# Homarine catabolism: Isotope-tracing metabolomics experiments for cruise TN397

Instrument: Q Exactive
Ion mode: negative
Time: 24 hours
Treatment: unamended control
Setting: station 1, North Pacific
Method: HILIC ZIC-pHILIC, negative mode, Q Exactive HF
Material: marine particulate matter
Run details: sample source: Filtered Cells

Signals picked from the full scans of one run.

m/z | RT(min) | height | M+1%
214.080 | 8.47 | 1.5e5 | -
160.062 | 8.49 | 1.0e5 | -
332.860 | 8.49 | 9.9e4 | -
93.020 | 8.49 | 8.0e4 | -
152.046 | 8.49 | 7.4e4 | -
139.050 | 8.49 | 7.0e4 | -
92.032 | 8.49 | 6.9e4 | -
154.086 | 8.49 | 6.0e4 | -
96.019 | 8.49 | 5.4e4 | -
76.987 | 8.50 | 2.5e5 | -
134.071 | 8.50 | 1.7e5 | -
172.062 | 8.50 | 1.3e5 | -
133.059 | 8.50 | 9.3e4 | -
98.035 | 8.50 | 8.3e4 | -
73.016 | 8.50 | 7.3e4 | -
94.004 | 8.50 | 5.0e4 | -
87.019 | 8.52 | 7.8e4 | -
256.879 | 8.52 | 7.2e4 | -
93.000 | 8.52 | 6.8e4 | -
136.039 | 8.52 | 6.8e4 | -
157.011 | 8.52 | 6.6e4 | -
117.018 | 8.52 | 6.4e4 | -
115.050 | 8.52 | 5.5e4 | -
101.060 | 8.54 | 4.1e5 | -
157.123 | 8.54 | 1.9e5 | -
84.019 | 8.54 | 9.1e4 | -
82.960 | 8.54 | 8.5e4 | -
200.094 | 8.54 | 6.7e4 | -
123.019 | 8.55 | 5.8e4 | -
135.970 | 8.55 | 5.0e4 | -
356.876 | 8.57 | 6.3e4 | -
112.014 | 8.57 | 5.8e4 | -
77.968 | 8.57 | 5.7e4 | -
358.874 | 8.58 | 7.4e4 | -
211.912 | 8.58 | 7.1e4 | -
135.055 | 8.60 | 7.7e4 | -
151.039 | 8.60 | 4.9e4 | -
115.003 | 8.60 | 4.9e4 | -
161.046 | 8.61 | 1.2e5 | -
120.019 | 8.61 | 5.6e4 | -
210.078 | 8.61 | 5.5e4 | -
174.078 | 8.61 | 4.9e4 | -
235.121 | 8.61 | 4.8e4 | -
185.083 | 8.61 | 4.4e4 | -
107.049 | 8.61 | 4.4e4 | -
112.998 | 8.63 | 1.6e5 | -
92.049 | 8.63 | 1.3e5 | -
107.037 | 8.63 | 9.2e4 | -
164.046 | 8.63 | 4.5e4 | -
176.904 | 8.64 | 1.1e5 | -
330.862 | 8.64 | 9.8e4 | -
85.040 | 8.64 | 4.2e4 | -
253.884 | 8.66 | 9.1e4 | -
165.019 | 8.66 | 7.6e4 | -
305.679 | 8.66 | 7.6e4 | -
134.960 | 8.66 | 5.0e4 | -
284.268 | 8.66 | 4.7e4 | -
74.993 | 8.67 | 2.5e5 | -
90.970 | 8.69 | 2.2e5 | -
174.906 | 8.69 | 1.0e5 | -
116.928 | 8.69 | 1.0e5 | -
171.138 | 8.69 | 7.2e4 | -
154.947 | 8.70 | 4.7e4 | -
143.070 | 8.70 | 4.5e4 | -
172.957 | 8.72 | 1.5e5 | -
127.050 | 8.72 | 6.1e4 | -
101.035 | 8.72 | 5.0e4 | -
129.030 | 8.72 | 4.8e4 | -
123.067 | 8.72 | 4.3e4 | -
84.027 | 8.73 | 7.5e4 | -
94.040 | 8.73 | 5.3e4 | -
76.990 | 8.73 | 5.0e4 | -
85.040 | 8.73 | 4.1e4 | -
180.052 | 8.77 | 9.7e4 | -
61.005 | 8.78 | 6.3e4 | -
78.966 | 8.80 | 5.6e4 | -
116.079 | 8.81 | 4.1e4 | -
122.035 | 8.83 | 2.2e5 | -
117.018 | 8.83 | 6.4e4 | -
135.970 | 8.86 | 6.1e4 | -
88.003 | 8.87 | 8.8e4 | -
214.081 | 8.89 | 1.1e5 | -
74.961 | 8.89 | 6.1e4 | -
61.043 | 8.89 | 5.1e4 | -
167.836 | 8.89 | 4.6e4 | -
119.060 | 8.90 | 7.0e4 | -
138.030 | 8.90 | 6.8e4 | -
148.062 | 8.90 | 6.5e4 | -
132.867 | 8.92 | 6.0e4 | -
61.998 | 8.93 | 1.0e5 | -
146.054 | 8.95 | 4.3e4 | -
122.035 | 8.96 | 4.0e5 | -
118.040 | 8.96 | 3.9e5 | -
171.067 | 8.96 | 3.5e5 | -
107.024 | 8.96 | 3.2e5 | -
159.067 | 8.96 | 3.2e5 | -
147.067 | 8.96 | 3.1e5 | -
157.051 | 8.96 | 3.0e5 | -
124.051 | 8.96 | 2.7e5 | -
175.062 | 8.96 | 2.6e5 | -
186.078 | 8.96 | 2.5e5 | -
108.019 | 8.96 | 2.4e5 | -
135.067 | 8.96 | 1.9e5 | -
121.040 | 8.96 | 1.7e5 | -
146.071 | 8.96 | 1.7e5 | -
89.013 | 8.96 | 1.7e5 | -
198.078 | 8.96 | 1.7e5 | -
172.062 | 8.96 | 1.6e5 | -
189.078 | 8.96 | 1.5e5 | -
84.019 | 8.96 | 1.4e5 | -
202.073 | 8.96 | 1.4e5 | -
160.051 | 8.96 | 1.3e5 | -
162.078 | 8.96 | 1.3e5 | -
200.094 | 8.96 | 1.2e5 | -
216.089 | 8.96 | 1.2e5 | -
140.046 | 8.96 | 1.2e5 | -
190.073 | 8.96 | 1.1e5 | -
187.062 | 8.96 | 1.1e5 | -
161.046 | 8.96 | 1.0e5 | -
179.057 | 8.96 | 1.0e5 | -
164.046 | 8.96 | 1.0e5 | -
184.062 | 8.96 | 9.7e4 | -
135.030 | 8.96 | 8.9e4 | -
151.062 | 8.96 | 8.7e4 | -
174.078 | 8.96 | 8.7e4 | -
201.078 | 8.96 | 8.5e4 | -
183.067 | 8.96 | 8.1e4 | -
161.083 | 8.96 | 8.1e4 | -
165.078 | 8.96 | 8.1e4 | -
142.040 | 8.96 | 8.0e4 | -
137.046 | 8.96 | 7.2e4 | -
95.060 | 8.96 | 7.0e4 | -
158.046 | 8.96 | 6.7e4 | -
139.050 | 8.96 | 6.4e4 | -
158.071 | 8.96 | 6.3e4 | -
183.951 | 8.96 | 6.1e4 | -
210.078 | 8.96 | 6.1e4 | -
110.024 | 8.96 | 6.1e4 | -
94.040 | 8.96 | 6.1e4 | -
193.073 | 8.96 | 5.8e4 | -
79.029 | 8.96 | 5.7e4 | -
93.045 | 8.96 | 5.7e4 | -
169.833 | 8.96 | 5.4e4 | -
122.071 | 8.96 | 5.4e4 | -
191.093 | 8.96 | 5.3e4 | -
169.051 | 8.96 | 5.3e4 | -
158.035 | 8.96 | 5.1e4 | -
228.089 | 8.96 | 5.0e4 | -
204.089 | 8.96 | 4.7e4 | -
188.057 | 8.96 | 4.6e4 | -
178.062 | 8.96 | 4.6e4 | -
126.030 | 8.96 | 4.5e4 | -
143.035 | 8.96 | 4.5e4 | -
203.093 | 8.96 | 4.4e4 | -
160.097 | 8.96 | 4.2e4 | -
177.078 | 8.98 | 1.4e5 | -
146.035 | 8.98 | 1.0e5 | -
173.046 | 8.98 | 9.7e4 | -
225.089 | 8.98 | 8.5e4 | -
174.067 | 8.98 | 6.5e4 | -
129.055 | 8.98 | 5.9e4 | -
115.029 | 8.98 | 5.3e4 | -
116.034 | 8.98 | 4.6e4 | -
136.891 | 8.99 | 1.9e5 | -
164.082 | 8.99 | 7.9e4 | -
185.083 | 8.99 | 6.4e4 | -
156.056 | 8.99 | 5.6e4 | -
128.891 | 9.01 | 3.1e5 | -
213.089 | 9.01 | 7.0e4 | -
123.067 | 9.01 | 5.8e4 | -
135.894 | 9.02 | 8.2e4 | -
132.019 | 9.06 | 4.1e4 | -
132.953 | 9.07 | 1.2e5 | -
137.035 | 9.07 | 1.2e5 | -
209.934 | 9.07 | 1.1e5 | -
242.104 | 9.07 | 4.1e4 | -
182.929 | 9.09 | 1.3e5 | -
184.927 | 9.09 | 6.0e4 | -
328.169 | 9.09 | 4.4e4 | -
151.025 | 9.10 | 3.8e5 | -
136.877 | 9.10 | 9.5e4 | -
138.874 | 9.10 | 9.1e4 | -
71.013 | 9.10 | 6.5e4 | -
140.872 | 9.10 | 4.0e4 | -
214.081 | 9.12 | 7.6e4 | -
210.931 | 9.13 | 4.1e5 | -
170.996 | 9.13 | 6.7e4 | -
130.956 | 9.15 | 3.0e5 | -
134.864 | 9.15 | 5.5e4 | -
171.831 | 9.15 | 4.1e4 | -
155.910 | 9.16 | 3.4e5 | -
244.083 | 9.16 | 1.1e5 | -
157.907 | 9.18 | 3.1e5 | -
286.912 | 9.18 | 1.4e5 | -
213.074 | 9.18 | 8.2e4 | -
288.909 | 9.18 | 7.2e4 | -
96.921 | 9.18 | 6.9e4 | -
61.027 | 9.18 | 6.9e4 | -
61.004 | 9.18 | 6.1e4 | -
211.931 | 9.19 | 6.6e4 | -
84.027 | 9.19 | 5.9e4 | -
108.936 | 9.19 | 4.3e4 | -
61.001 | 9.21 | 2.9e5 | -
314.906 | 9.21 | 5.6e4 | -
258.921 | 9.21 | 4.9e4 | -
312.909 | 9.22 | 1.0e5 | -
159.905 | 9.22 | 8.2e4 | -
330.919 | 9.24 | 1.6e5 | 37
93.019 | 9.25 | 4.5e4 | -
96.959 | 9.27 | 3.9e5 | -
136.891 | 9.27 | 1.9e5 | -
93.045 | 9.27 | 5.8e4 | -
156.911 | 9.27 | 5.3e4 | -
82.960 | 9.27 | 4.1e4 | -
191.057 | 9.29 | 4.0e4 | -
124.051 | 9.30 | 2.4e5 | -
92.959 | 9.30 | 9.3e4 | -
122.035 | 9.32 | 3.0e5 | -
66.008 | 9.32 | 2.6e5 | -
99.019 | 9.32 | 1.6e5 | -
172.028 | 9.32 | 1.0e5 | -
104.024 | 9.32 | 8.3e4 | -
166.061 | 9.32 | 5.8e4 | -
123.067 | 9.32 | 4.9e4 | -
143.035 | 9.32 | 4.4e4 | -
115.029 | 9.32 | 4.2e4 | -
96.921 | 9.33 | 8.3e4 | -
185.949 | 9.33 | 4.7e4 | -
248.053 | 9.35 | 2.4e5 | -
61.017 | 9.36 | 3.4e5 | -
232.925 | 9.36 | 6.5e4 | -
248.767 | 9.36 | 4.0e4 | -
257.939 | 9.38 | 1.9e5 | -
150.030 | 9.38 | 7.0e4 | -
179.057 | 9.38 | 5.5e4 | -
188.057 | 9.38 | 5.1e4 | -
480.909 | 9.38 | 5.1e4 | -
96.019 | 9.38 | 4.2e4 | -
174.025 | 9.38 | 4.0e4 | -
146.054 | 9.41 | 4.9e4 | -
191.093 | 9.41 | 4.6e4 | -
239.106 | 9.41 | 4.1e4 | -
214.081 | 9.42 | 6.8e4 | -
186.043 | 9.42 | 5.3e4 | -
61.037 | 9.42 | 4.1e4 | -
188.093 | 9.44 | 6.3e4 | -
196.065 | 9.45 | 1.6e5 | -
94.004 | 9.48 | 6.3e4 | -
195.044 | 9.48 | 5.6e4 | -
160.028 | 9.48 | 4.5e4 | -
110.024 | 9.50 | 4.6e4 | -
259.936 | 9.52 | 7.9e4 | -
61.002 | 9.53 | 1.4e5 | -
61.036 | 9.53 | 4.1e4 | -
247.061 | 9.55 | 6.0e4 | -
61.998 | 9.56 | 8.4e4 | -
183.951 | 9.56 | 4.7e4 | -
134.894 | 9.58 | 3.5e5 | -
61.005 | 9.61 | 4.3e4 | -
171.138 | 9.61 | 4.0e4 | -
94.924 | 9.62 | 3.9e5 | -
194.803 | 9.67 | 4.2e4 | -
90.009 | 9.68 | 2.7e5 | -
61.001 | 9.68 | 1.5e5 | -
116.024 | 9.68 | 1.2e5 | -
120.019 | 9.68 | 7.9e4 | -
135.030 | 9.68 | 7.3e4 | -
123.019 | 9.68 | 6.5e4 | -
185.083 | 9.68 | 4.3e4 | -
160.028 | 9.68 | 4.3e4 | -
196.801 | 9.68 | 4.3e4 | -
115.014 | 9.68 | 4.2e4 | -
186.043 | 9.70 | 4.7e4 | -
89.013 | 9.76 | 1.2e5 | -
155.036 | 9.76 | 4.1e4 | -
110.925 | 9.78 | 2.2e5 | -
183.067 | 9.78 | 6.0e4 | -
213.089 | 9.78 | 4.6e4 | -
61.027 | 9.78 | 4.4e4 | -
155.001 | 9.79 | 1.2e5 | -
96.921 | 9.85 | 7.5e4 | -
187.097 | 9.89 | 7.6e4 | -
99.969 | 9.90 | 7.4e4 | -
244.083 | 9.93 | 1.5e5 | -
99.019 | 9.95 | 9.7e4 | -
94.924 | 9.96 | 3.8e5 | -
61.115 | 9.99 | 8.9e4 | -
142.972 | 10.01 | 3.5e5 | -
106.922 | 10.01 | 7.9e4 | -
99.019 | 10.04 | 9.6e4 | -
96.921 | 10.04 | 7.1e4 | -
80.916 | 10.07 | 3.9e5 | -
179.057 | 10.07 | 4.3e4 | -
61.017 | 10.09 | 2.4e5 | -
120.056 | 10.09 | 2.3e5 | -
289.070 | 10.10 | 1.3e5 | -
61.017 | 10.10 | 1.3e5 | -
105.018 | 10.12 | 4.8e4 | -
110.925 | 10.18 | 3.1e5 | -
480.909 | 10.18 | 5.2e4 | -
215.033 | 10.18 | 5.1e4 | -
91.021 | 10.22 | 9.7e4 | -
66.009 | 10.25 | 1.8e5 | -
76.987 | 10.25 | 1.6e5 | -
202.073 | 10.25 | 5.0e4 | -
109.040 | 10.27 | 4.1e5 | -
125.035 | 10.27 | 9.1e4 | -
225.089 | 10.27 | 4.1e4 | -
94.924 | 10.29 | 3.3e5 | -
250.049 | 10.35 | 6.2e4 | -
186.043 | 10.36 | 4.1e4 | -
109.040 | 10.38 | 3.0e5 | -
146.866 | 10.41 | 1.2e5 | -
61.002 | 10.41 | 6.9e4 | -
99.019 | 10.42 | 8.3e4 | -
110.925 | 10.44 | 3.2e5 | -
154.017 | 10.47 | 1.0e5 | -
94.924 | 10.52 | 3.6e5 | -
695.999 | 10.53 | 4.9e4 | -
624.995 | 10.56 | 6.1e4 | -
599.492 | 10.59 | 5.3e4 | -
94.924 | 10.61 | 3.4e5 | -
122.035 | 10.61 | 2.0e5 | -
80.024 | 10.61 | 1.2e5 | -
131.001 | 10.61 | 6.1e4 | -
167.020 | 10.63 | 2.2e5 | -
245.043 | 10.63 | 1.4e5 | -
595.498 | 10.63 | 6.7e4 | -
568.997 | 10.63 | 5.0e4 | -
110.916 | 10.64 | 6.6e4 | -
695.334 | 10.64 | 4.7e4 | -
498.991 | 10.64 | 4.3e4 | -
185.083 | 10.64 | 4.0e4 | -
112.984 | 10.66 | 5.5e4 | -
466.984 | 10.69 | 8.0e4 | -
514.994 | 10.69 | 5.2e4 | -
836.675 | 10.69 | 5.1e4 | -
110.925 | 10.71 | 3.6e5 | -
135.029 | 10.71 | 1.2e5 | -
623.996 | 10.71 | 1.0e5 | -
382.486 | 10.71 | 8.5e4 | -
596.496 | 10.71 | 8.3e4 | -
838.006 | 10.71 | 8.0e4 | -
516.991 | 10.71 | 5.1e4 | -
694.668 | 10.71 | 5.0e4 | -
108.919 | 10.74 | 2.0e5 | -
489.491 | 10.75 | 8.5e4 | -
491.488 | 10.75 | 7.3e4 | -
410.985 | 10.75 | 7.0e4 | -
99.019 | 10.75 | 6.3e4 | -
352.989 | 10.75 | 5.3e4 | -
838.672 | 10.75 | 4.3e4 | -
357.982 | 10.77 | 1.0e5 | -
114.919 | 10.77 | 7.7e4 | -
289.070 | 10.77 | 6.5e4 | -
146.966 | 10.77 | 5.3e4 | -
732.001 | 10.77 | 4.1e4 | -
331.480 | 10.78 | 1.0e5 | -
358.980 | 10.78 | 8.8e4 | -
515.993 | 10.78 | 8.6e4 | -
836.010 | 10.78 | 6.7e4 | 62
381.488 | 10.78 | 6.5e4 | -
437.486 | 10.78 | 6.4e4 | -
542.495 | 10.78 | 5.0e4 | -
144.969 | 10.80 | 3.9e5 | -
123.948 | 10.80 | 3.1e5 | -
329.483 | 10.80 | 2.2e5 | -
250.976 | 10.80 | 2.0e5 | -
354.986 | 10.80 | 2.0e5 | -
106.922 | 10.80 | 1.9e5 | -
122.035 | 10.80 | 1.7e5 | -
409.986 | 10.80 | 1.7e5 | -
464.987 | 10.80 | 1.6e5 | 32
299.986 | 10.80 | 1.6e5 | -
199.970 | 10.80 | 1.3e5 | -
463.988 | 10.80 | 1.3e5 | -
327.486 | 10.80 | 1.1e5 | -
490.490 | 10.80 | 8.6e4 | -
157.010 | 10.80 | 8.1e4 | -
408.988 | 10.80 | 7.9e4 | -
622.998 | 10.80 | 7.4e4 | -
570.993 | 10.80 | 6.5e4 | -
384.483 | 10.80 | 6.0e4 | -
543.493 | 10.80 | 4.9e4 | -
513.996 | 10.80 | 4.9e4 | -
116.001 | 10.80 | 4.8e4 | -
571.992 | 10.80 | 4.5e4 | -
839.005 | 10.80 | 4.4e4 | -
301.983 | 10.81 | 3.0e5 | -
125.945 | 10.81 | 3.0e5 | -
303.980 | 10.81 | 2.6e5 | -
462.990 | 10.81 | 2.4e5 | -
328.484 | 10.81 | 1.9e5 | -
460.993 | 10.81 | 1.6e5 | -
91.966 | 10.81 | 1.5e5 | -
305.977 | 10.81 | 1.3e5 | -
517.990 | 10.81 | 1.1e5 | 32
127.942 | 10.81 | 1.0e5 | -
597.495 | 10.81 | 9.3e4 | 62
383.485 | 10.81 | 8.0e4 | -
